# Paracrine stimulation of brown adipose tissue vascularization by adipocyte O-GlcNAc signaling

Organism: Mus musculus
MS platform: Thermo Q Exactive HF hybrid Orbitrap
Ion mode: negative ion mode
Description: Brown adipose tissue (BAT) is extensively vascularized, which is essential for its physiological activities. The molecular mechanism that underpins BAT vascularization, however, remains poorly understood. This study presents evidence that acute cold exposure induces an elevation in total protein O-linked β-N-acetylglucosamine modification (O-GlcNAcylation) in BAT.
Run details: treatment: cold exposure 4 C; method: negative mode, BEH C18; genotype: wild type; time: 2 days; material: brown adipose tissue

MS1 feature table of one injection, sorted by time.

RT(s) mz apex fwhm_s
5 101.0244 9.0e4 4
5 124.0404 6.5e4 8
6 88.9880 9.3e4 3
6 130.0874 7.3e4 4
6 105.0193 3.3e4 3
7 146.9614 6.0e4 5
7 130.0874 7.4e4 7
9 161.0457 8.4e4 10
10 88.9880 1.0e5 4
10 122.0248 1.1e5 8
10 101.0244 9.4e4 10
10 105.0193 4.0e4 6
10 112.9857 6.9e4 8
12 87.0087 3.3e4 22
12 146.9614 6.4e4 23
13 75.0087 2.9e5 3
13 124.0404 6.5e4 18
15 161.0456 8.7e4 2
16 130.9923 8.3e4 4
16 179.0561 1.3e4 2
16 75.0087 2.9e5 3
17 75.0087 2.9e5 2
17 88.9880 1.0e5 8
17 105.0193 4.2e4 8
18 75.0087 2.9e5 5
20 161.0457 8.7e4 14
21 112.9857 7.3e4 9
21 88.9880 9.4e4 5
21 105.0193 3.1e4 2
24 145.0507 1.3e4 4
24 130.9923 8.9e4 8
25 101.0244 9.6e4 5
25 88.9880 9.5e4 2
25 99.9258 2.5e4 28
25 75.0087 2.8e5 5
25 179.0561 1.4e4 12
26 145.0507 1.5e4 7
26 122.0248 1.2e5 16
26 112.9857 6.4e4 4
28 101.0244 9.2e4 4
28 87.0087 3.4e4 7
29 94.0298 1.8e4 9
31 112.9857 6.1e4 3
32 121.0296 4.3e4 21
32 172.9580 1.6e4 2
34 75.0087 3.5e5 4
34 129.0195 1.6e5 3
34 217.0159 1.3e5 2
34 422.0871 1.1e5 3
34 250.0025 5.0e4 3
34 264.9517 2.8e4 3
34 401.0505 1.8e5 2
34 161.0064 1.5e5 2
34 285.0724 8.1e4 3
34 399.0095 7.6e4 4
34 497.0647 6.8e4 3
34 84.7486 3.0e4 2
34 179.0199 2.8e4 2
34 196.9761 2.7e4 2
34 145.0507 1.5e4 3
35 391.0323 3.0e5 2
35 112.0122 2.4e5 6
35 168.9813 2.4e5 3
35 303.0832 2.4e5 4
35 372.9845 2.2e5 2
35 288.9869 2.1e5 2
35 273.0014 1.8e5 3
35 289.0370 1.6e5 3
35 266.9577 1.3e5 3
35 133.0240 1.3e5 5
35 184.9857 1.2e5 3
35 349.0222 1.1e5 3
35 246.9391 4.2e4 2
35 159.0107 3.5e4 2
35 289.9364 3.3e4 2
35 451.0491 1.7e5 3
35 133.0094 1.6e5 2
35 112.9373 1.4e5 4
35 261.0724 9.4e4 4
35 293.9923 7.0e4 4
35 207.0147 6.9e4 3
35 497.1011 6.5e4 3
35 288.0405 5.9e4 2
35 247.0570 5.7e4 2
35 204.9989 5.6e4 4
35 209.0302 5.5e4 3
35 240.0180 4.9e4 3
35 138.9707 3.7e4 2
35 232.9881 3.4e4 2
35 296.9919 3.2e4 2
36 319.0434 3.5e5 3
36 212.9805 3.3e5 3
36 88.9880 3.0e5 6
36 152.0024 2.3e5 3
36 133.0190 2.2e5 5
36 549.0615 2.2e5 2
36 326.9793 1.2e5 2
36 347.0029 1.2e5 3
36 116.9830 1.1e5 4
36 271.9996 1.0e5 3
